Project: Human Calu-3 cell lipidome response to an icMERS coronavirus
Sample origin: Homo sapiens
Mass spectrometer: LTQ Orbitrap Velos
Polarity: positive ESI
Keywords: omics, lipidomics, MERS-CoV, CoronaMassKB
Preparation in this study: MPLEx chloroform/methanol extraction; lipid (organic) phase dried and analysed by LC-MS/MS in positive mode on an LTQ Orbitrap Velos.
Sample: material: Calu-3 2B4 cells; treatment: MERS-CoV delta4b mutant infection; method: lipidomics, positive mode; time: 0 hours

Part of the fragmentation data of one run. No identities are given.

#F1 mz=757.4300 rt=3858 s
697.5685 100
740.5480 50
739.7417 45
698.6857 37
738.6722 32
184.0952 30
379.4304 29
342.1294 15
574.6375 14
391.2936 14
616.7016 11
343.0737 11
573.8228 10
659.0166 9
365.6960 8
393.4525 8
568.2399 8
353.6633 8
551.2078 7
361.4244 7
340.2747 7
414.4335 6
615.8207 6
714.8438 6
519.4988 6
700.6718 5
719.8585 5
267.1511 5

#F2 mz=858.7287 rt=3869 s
815.7007 100
840.8904 35
474.4310 23
673.6908 19
717.7468 16
659.7013 13
798.6863 13
799.6801 12
771.4968 10
496.4361 9
480.0309 8
735.8306 6
840.0390 5
184.0096 5
385.3861 5
816.7761 5
678.8437 5
800.8298 4
760.7933 4

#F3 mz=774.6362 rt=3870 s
184.0293 100
633.7357 57
731.6424 11
756.7927 8
755.8474 4

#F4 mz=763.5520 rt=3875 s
184.0735 100
185.0772 20
100.1120 11
186.0780 9

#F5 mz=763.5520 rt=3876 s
183.9734 100
745.6710 22
184.9500 19
664.5439 18
578.5848 17
744.7585 9
185.9578 8
663.5072 8
639.7228 7
617.7156 5
622.7423 4
703.7142 4
581.6168 4

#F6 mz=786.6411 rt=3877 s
184.0737 100
395.3527 68
313.2745 22
423.3842 18
392.2935 11
367.3216 9
294.3163 5

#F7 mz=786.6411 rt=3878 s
392.3137 100
474.3967 42
395.3526 38
768.7314 22
364.2749 22
420.3383 15
183.9934 14
423.4007 12
645.6795 9
313.3073 5
446.3529 5
294.3005 4

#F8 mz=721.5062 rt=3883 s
184.0735 100
185.0772 12
594.3796 7

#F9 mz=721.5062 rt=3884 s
184.0166 100
594.4841 57
580.4871 41
703.8079 34
595.5549 20
702.8312 20
593.5094 19
661.6900 15
579.5397 15
185.0509 10
581.5945 10
663.7659 9
685.7996 9
597.6851 8
704.7759 7
606.6647 6
454.2900 5
660.8666 5
623.7268 4
662.6051 4

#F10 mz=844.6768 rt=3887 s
183.9633 100
785.6776 32
659.7057 16
826.8000 6
703.7254 6
784.9510 4
786.6913 4

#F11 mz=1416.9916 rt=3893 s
871.5901 100
843.5946 78
825.6659 54
853.5214 43
897.3246 30
1399.2372 28
575.6956 21
1356.9550 18
845.5576 18
817.5928 16
1398.4122 14
799.3020 14
1356.0076 13
689.5594 12
547.6899 12
869.6506 10
857.8248 10
951.7133 9
1163.9092 9
1400.1384 9
840.6194 8
639.3887 7
1250.7905 7
879.5759 7
850.8224 7
717.6050 7
1342.4916 6
762.7723 6

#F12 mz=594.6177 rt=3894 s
295.2905 100
267.2561 80
323.3334 55
239.2345 25
576.7108 20
328.3865 15
300.2860 12
577.6388 9
356.4266 7
272.3012 4

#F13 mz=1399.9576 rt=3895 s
851.6299 100
823.6798 89
1381.7126 82
850.6692 75
822.7231 74
1382.4161 62
853.6268 59
878.8782 57
575.5258 56
824.6765 52
852.7141 50
551.5637 45
1340.4138 41
849.5569 40
601.6013 36
1326.2499 36
549.4924 34
797.5541 31
573.5922 30
547.8102 28
1315.2023 26
1259.1257 25
825.6282 25
1364.3127 24
879.6614 23
877.8093 23
1135.8943 22
863.9067 20

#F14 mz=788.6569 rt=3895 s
184.0737 100
396.3564 15
397.3594 11
647.6349 9
395.3528 8

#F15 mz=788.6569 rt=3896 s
647.7209 100
393.3506 47
392.3333 39
184.0257 38
394.3472 20
396.4244 19
770.7650 18
449.4235 15
395.4259 11
769.7966 11
397.4084 9
450.4304 8
421.3840 8
448.4231 8
475.4744 7
420.3996 5
365.3150 5
364.3116 5

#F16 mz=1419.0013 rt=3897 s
872.5428 100
844.5854 70
843.5591 64
871.5704 62
854.5485 59
826.5795 49
825.5653 37
853.6117 33
898.7628 30
897.6061 21
817.5923 20
818.5939 19
880.6522 18
575.6733 17
846.6051 16
1401.3635 15
869.5077 12
576.7115 12
547.7643 11
1400.4976 11
799.5435 10
870.6851 9
1164.7565 9
845.5833 9
827.5620 9
800.5525 9
851.5673 8
879.5499 8

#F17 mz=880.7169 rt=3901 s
880.7232 100
184.0738 36
185.0774 3

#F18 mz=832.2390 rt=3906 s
355.0708 100
221.0849 48
281.0518 45
299.0623 38
149.0452 32
341.0185 25
285.0104 23
415.0379 23
184.0737 22
359.0295 21
225.0434 18
239.0956 16
400.9852 13
344.9775 9
266.9998 9
147.0660 7
326.9666 5
429.0899 5
418.9959 5
167.0559 5
207.0326 4

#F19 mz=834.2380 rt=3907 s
355.0706 100
357.0682 68
356.0711 53
221.0848 50
281.0518 40
299.0622 34
149.0451 30
791.5948 29
417.0355 22
164.0087 18
415.0373 18
239.0957 17
359.0294 15
341.0180 15
225.0434 14
301.0599 14
283.0492 13
282.0524 13
184.0736 13
300.0629 12
285.0100 12
416.0379 11
223.0812 11
222.0855 11
361.0266 10
343.0164 9
431.0876 9
120.9662 8

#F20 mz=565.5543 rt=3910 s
309.3179 100
297.2842 63
291.3101 60
253.2455 52
169.1539 33
183.1550 32
239.1897 31
127.0958 27
141.0437 27
155.1017 26
197.2107 26
113.0198 22
257.3053 14
547.6499 13
211.1391 12
536.6907 12
281.3406 11
137.1018 9
308.3446 9
151.0839 8
123.0412 8
537.7429 7
165.1460 7
548.6178 6
267.3043 6
125.0713 6
193.1946 5
221.2463 4

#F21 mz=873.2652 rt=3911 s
599.7011 100
813.7410 86
687.8032 75
184.0741 60
855.9330 53
854.9876 51
814.7418 30
812.9624 22
829.8206 17
492.4931 16
688.7955 15
771.8317 13
547.2328 12
548.2125 10
617.6967 9
275.0407 9
619.4268 9
785.1432 9
590.5912 9
589.4779 8
689.9264 8
817.8674 8
837.8400 7
837.0319 7
609.7807 7
864.7892 7
185.2399 7
552.0549 7

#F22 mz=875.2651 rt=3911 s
815.7172 100
601.6332 53
690.7695 43
689.8391 41
816.7653 40
733.7284 20
599.5539 15
857.8940 14
831.7061 14
856.9178 12
832.5835 8
752.8727 7
600.6880 6
751.6818 6
814.7432 6
488.6683 5
575.6694 5
692.7614 5

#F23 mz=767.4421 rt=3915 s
393.4426 100
375.3819 45
707.5891 38
708.6903 28
749.8113 27
647.8020 24
626.5958 19
340.0146 19
669.6572 15
642.7356 14
748.7681 13
711.6285 12
750.5552 12
625.6381 12
668.6979 11
620.7852 10
723.6956 10
184.0247 7
646.8349 7
710.6692 7
709.7174 4

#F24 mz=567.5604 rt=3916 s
310.3246 100
309.3023 72
298.2905 63
292.2971 58
297.2801 51
253.2175 45
291.3027 43
169.1070 39
183.1195 36
254.2444 35
155.0766 34
127.0484 31
141.0604 30
548.6527 27
197.1453 26
239.1836 25
184.1330 22
240.2162 22
113.0432 21
267.2427 20
170.1232 19
549.6114 17
198.1596 15
156.0916 14
142.0821 13
211.1637 13
128.0858 13
311.3361 12

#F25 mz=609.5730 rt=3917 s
267.2190 100
268.2291 98
250.2038 23
249.2178 22
591.6431 19
590.6831 16
137.0278 15
151.0323 12
269.2052 9
165.0818 8
324.3254 8
138.0450 7
325.3520 7
323.3155 7
326.3325 6
152.0567 6
193.1215 5
239.1393 5
179.1095 5
153.0885 5
240.2365 5
295.2357 4

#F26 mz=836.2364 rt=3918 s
357.0681 100
149.0451 56
221.0847 52
355.0706 52
184.0736 44
164.0087 44
356.0721 42
283.0484 37
358.0686 32
120.9663 31
282.0521 30
281.0528 30
223.0814 29
301.0593 26
359.0628 25
652.6028 25
299.0621 21
285.0098 20
361.0272 19
343.0167 19
222.0856 19
792.6002 18
342.0171 18
225.0432 17
287.0065 17
417.0358 16
151.0419 15
300.0624 15

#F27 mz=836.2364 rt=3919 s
476.3885 100
361.2523 16
792.6425 15
357.0348 14
818.7313 13
793.6748 9
356.0517 8
355.0529 8
776.6998 7
777.6617 6
358.0619 5
359.0117 4

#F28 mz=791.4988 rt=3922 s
607.6866 100
651.6860 70
184.0155 70
668.8146 51
667.7406 40
435.4843 34
774.9062 28
645.7556 27
773.9682 25
650.7704 23
693.8263 22
733.7901 21
322.0923 16
606.7062 16
605.6124 15
732.7330 14
646.7655 14
694.7584 14
775.7280 12
185.0115 11
762.6720 10
731.8220 9
671.7967 8
748.7891 7
649.8813 7
323.0406 6
441.3831 5
734.9425 5

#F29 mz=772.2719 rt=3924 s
184.0737 100
221.0849 72
225.0434 45
149.0452 33
239.0956 26
281.0518 26
299.0623 22
295.1038 14
207.0327 11
147.0660 7
355.0707 7
369.1228 5
167.0560 5

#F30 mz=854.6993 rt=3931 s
184.0214 100
713.7769 42
795.7405 27
811.7291 24
794.7961 22
810.7585 21
712.7515 11
836.8927 4

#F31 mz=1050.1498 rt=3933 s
525.5811 100
526.5842 57
524.5781 50
527.5875 6

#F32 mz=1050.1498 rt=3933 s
525.6593 100
524.9207 85
526.4859 39

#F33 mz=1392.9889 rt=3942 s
1375.4558 100
1374.6741 75
1333.1715 60
1332.1469 40
868.8344 40
1334.3743 35
1347.3142 27
758.6859 26
1349.3340 25
1365.0576 24
524.6787 23
869.8528 23
1357.1663 23
1178.9188 23
927.5616 22
1301.1472 21
854.6924 21
1358.3136 21
741.6268 20
918.7094 20
1348.4247 20
1325.1293 18
761.7850 18
1330.0414 18
978.9507 18
876.8563 17
782.5867 16
1277.0923 16

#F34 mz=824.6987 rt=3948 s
549.5408 100
765.6678 70
551.5034 32
553.4927 23
579.5145 13
525.5568 11
807.6901 10
183.9799 5
683.7377 5
806.9295 4

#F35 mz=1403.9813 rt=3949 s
880.8578 100
1386.2267 31
879.9170 30
1343.2135 13
1344.2216 12
1385.5829 10
1339.4003 9
524.8408 9
575.6483 8
576.6080 7
549.5715 7
826.7961 7
814.5262 6
813.7076 6
1107.8365 6
1342.3617 6
828.7183 6
1245.3538 6
1380.2189 5
991.8822 5
375.3354 5
1139.0785 5
1362.0177 5
1359.3911 5
878.8191 5
1088.9412 5
1046.3865 5
1345.6763 5

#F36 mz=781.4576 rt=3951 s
407.4230 100
389.4575 50
340.0468 20
764.3475 14

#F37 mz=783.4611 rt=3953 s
408.4540 100
723.5709 70
407.4692 62
390.4411 49
409.4516 30
389.4290 30
765.5787 28
724.5980 27
340.0174 23
766.4907 13
599.6078 13
764.9296 11
341.1110 7
600.5962 7
342.0639 6
184.0057 4

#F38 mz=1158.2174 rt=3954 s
1140.1475 100
532.4014 96
533.3923 55
1141.2460 52
1098.0886 36
1059.0402 36
1112.2142 29
1002.2107 28
534.4727 27
498.5310 25
555.6520 24
575.5594 24
1087.0062 24
556.4648 22
615.5949 21
852.7665 21
1031.1399 20
1120.2703 18
1128.5850 16
1100.1007 16
1097.0813 16
620.7606 16
1096.1445 16
1000.3982 16
1028.0193 15
554.7577 15
1121.9028 15
1084.0167 15

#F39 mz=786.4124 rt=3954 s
184.0736 100
786.4163 25
395.3525 15
339.2899 6

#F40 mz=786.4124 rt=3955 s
392.3703 100
184.0356 86
448.4929 50
395.4509 37
768.8351 35
420.3264 18
474.4618 18
767.8800 17
726.7425 9
645.7995 9
339.3920 7
408.1307 7
367.4354 6
185.0169 6
364.3629 6
725.9504 6
769.7902 5
390.4232 5
447.4911 5
423.5075 4

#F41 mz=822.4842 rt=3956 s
763.6707 100
184.0042 91
779.7540 80
804.8375 33
681.6970 14
763.0209 13
803.8056 11
549.6399 11
698.7902 10
605.6831 5
637.6534 5
551.6068 4
805.9305 4
639.6495 4
759.7310 4

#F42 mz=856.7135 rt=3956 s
183.9909 100
715.7413 23

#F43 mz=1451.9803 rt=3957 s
274.9698 100
576.5082 25
602.5239 24
575.5043 21
601.5204 18
603.5288 12
256.9593 12
577.5114 9
275.9733 8
95.0855 5
176.9926 4

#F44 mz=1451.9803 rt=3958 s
876.5698 100
850.5686 91
849.6097 78
875.5951 77
602.6158 36
877.5464 36
575.6260 34
601.6243 32
576.6067 32
851.5303 20
848.6194 15
878.5632 13
603.6304 12
847.5480 11
577.5953 6
574.6580 4
604.6249 4
573.5934 4

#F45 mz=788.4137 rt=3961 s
184.0735 100
788.4193 56

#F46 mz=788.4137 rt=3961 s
184.0415 100
647.8649 23
769.9700 9
770.8719 5
603.6615 5

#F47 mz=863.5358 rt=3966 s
184.0736 100
680.6336 53
274.9700 22
804.6234 17
388.2921 13
493.5164 13
589.5221 13
387.2881 12
185.0780 10
146.9824 10
492.5080 6
186.0775 6
637.0225 5
825.0450 5
171.0318 5
608.1509 5
105.0712 5
568.5282 5
96.9141 5
117.9635 4
517.7371 4
629.9926 4
261.9756 4
239.1527 4
131.9456 4
95.8560 4

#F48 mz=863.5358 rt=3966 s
804.7516 100
845.9134 87
477.4588 67
476.4467 65
589.6141 59
844.8777 38
803.8390 32
387.3968 18
564.6831 15
503.4704 15
846.8319 14
722.7795 13
388.3136 13
776.6852 12
502.4686 12
606.7249 11
819.7576 10
474.4927 10
680.7843 9
475.4982 9
721.7618 9
805.8369 9
184.0208 9
592.6927 8
590.6440 8
818.2520 8
678.7585 7
820.7553 7

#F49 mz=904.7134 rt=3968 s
184.0143 100
844.7518 93
845.7694 60
886.9603 23
763.7820 21
843.7769 13
885.9903 13
887.8334 12
594.6060 9
860.7769 8
762.9039 7
861.8753 6
721.8265 5
846.9622 5

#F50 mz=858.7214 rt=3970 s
184.0043 100
185.0091 21
840.9343 8
186.0107 6
815.6860 5

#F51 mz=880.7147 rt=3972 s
820.7761 100
821.7281 51
183.9934 35
739.7250 21
819.8311 8
